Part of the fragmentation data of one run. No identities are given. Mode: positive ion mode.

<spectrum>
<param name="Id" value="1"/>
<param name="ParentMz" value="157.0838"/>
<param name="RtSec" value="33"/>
<mzs>157.086 153.962 151.978 140.073 134.944 125.005 123.970 116.976 113.985 111.970 111.075 106.987 84.959 79.950</mzs>
<intensities>999 81 67 104 78 381 74 70 85 111 104 152 85 70</intensities>
</spectrum>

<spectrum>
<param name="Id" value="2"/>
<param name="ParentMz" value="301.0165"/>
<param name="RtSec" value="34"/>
<mzs>301.015 265.183 223.056 222.054 221.057 221.022 204.030 186.088 185.082 170.069 157.084 115.036 108.068 79.028</mzs>
<intensities>84 58 191 82 999 64 106 275 229 57 66 52 90 60</intensities>
</spectrum>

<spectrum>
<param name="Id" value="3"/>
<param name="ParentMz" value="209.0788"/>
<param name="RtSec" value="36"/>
<mzs>209.080 191.066 186.974 181.026 176.935 176.102 166.939 141.060 116.992 109.063 95.049 94.066 84.960 83.086</mzs>
<intensities>999 320 207 118 138 172 118 148 207 207 133 172 118 133</intensities>
</spectrum>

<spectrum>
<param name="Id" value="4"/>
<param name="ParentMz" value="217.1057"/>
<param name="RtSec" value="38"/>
<mzs>217.106 191.015 185.089 181.082 176.978 167.942 157.088 137.095 137.060 128.985 128.955 123.082 97.066 84.957</mzs>
<intensities>999 82 91 64 64 76 82 61 61 64 82 70 104 73</intensities>
</spectrum>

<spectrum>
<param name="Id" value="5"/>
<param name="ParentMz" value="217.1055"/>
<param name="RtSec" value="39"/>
<mzs>217.105 213.026 202.050 201.110 196.981 180.998 176.988 165.088 151.000 146.935 125.095 115.006 108.069 106.084</mzs>
<intensities>999 98 150 101 90 94 98 98 101 109 105 90 113 105</intensities>
</spectrum>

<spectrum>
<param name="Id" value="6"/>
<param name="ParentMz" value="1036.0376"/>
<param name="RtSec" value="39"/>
<mzs>945.001 943.989 943.924 922.014 592.864 573.025 547.023 540.537 527.011 526.510 442.980 383.144 116.042 115.037</mzs>
<intensities>99 999 149 103 69 69 88 71 90 349 75 80 101 532</intensities>
</spectrum>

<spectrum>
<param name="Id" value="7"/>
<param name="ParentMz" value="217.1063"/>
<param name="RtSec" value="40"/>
<mzs>217.105 206.093 202.963 195.114 186.021 183.109 177.004 158.077 121.104 121.075 116.990 115.036 111.082 100.021</mzs>
<intensities>999 133 100 122 115 115 122 111 181 92 130 107 152 107</intensities>
</spectrum>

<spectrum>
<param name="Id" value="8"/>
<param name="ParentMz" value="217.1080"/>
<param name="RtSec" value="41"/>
<mzs>217.105 200.981 193.063 187.032 186.069 183.017 180.054 159.052 157.042 135.039 131.034 124.978 97.995 95.086</mzs>
<intensities>999 107 78 91 97 97 97 110 78 94 129 87 84 100</intensities>
</spectrum>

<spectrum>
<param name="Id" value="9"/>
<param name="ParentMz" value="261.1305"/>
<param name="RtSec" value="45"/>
<mzs>261.132 242.138 235.091 227.133 225.061 225.009 224.954 205.032 203.068 175.029 171.028 149.014 113.039 97.064</mzs>
<intensities>999 97 157 143 148 125 106 102 125 92 125 102 116 116</intensities>
</spectrum>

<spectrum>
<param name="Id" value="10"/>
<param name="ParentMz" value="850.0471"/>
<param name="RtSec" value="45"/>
<mzs>808.999 807.999 697.303 680.117 676.977 675.995 635.981 611.895 523.961 442.858 441.990 339.930 299.931 261.107</mzs>
<intensities>370 999 76 58 62 72 62 69 81 62 58 92 125 62</intensities>
</spectrum>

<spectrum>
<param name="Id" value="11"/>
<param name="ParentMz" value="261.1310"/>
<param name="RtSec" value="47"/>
<mzs>261.131 236.925 224.058 221.105 205.082 201.970 169.103 169.087 168.973 153.002 131.000 123.042 109.101 107.047</mzs>
<intensities>999 83 83 83 74 86 83 129 95 92 184 141 116 77</intensities>
</spectrum>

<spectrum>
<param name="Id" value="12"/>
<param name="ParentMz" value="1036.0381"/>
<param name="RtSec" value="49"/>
<mzs>944.995 943.998 922.015 917.476 713.667 657.943 535.496 527.514 527.005 526.506 323.178 223.046 131.005 115.037</mzs>
<intensities>152 999 312 97 99 83 105 108 174 301 99 138 119 444</intensities>
</spectrum>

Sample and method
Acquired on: maXis
Run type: blank
Method: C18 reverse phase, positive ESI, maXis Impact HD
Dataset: HMP cultures full set
Accession: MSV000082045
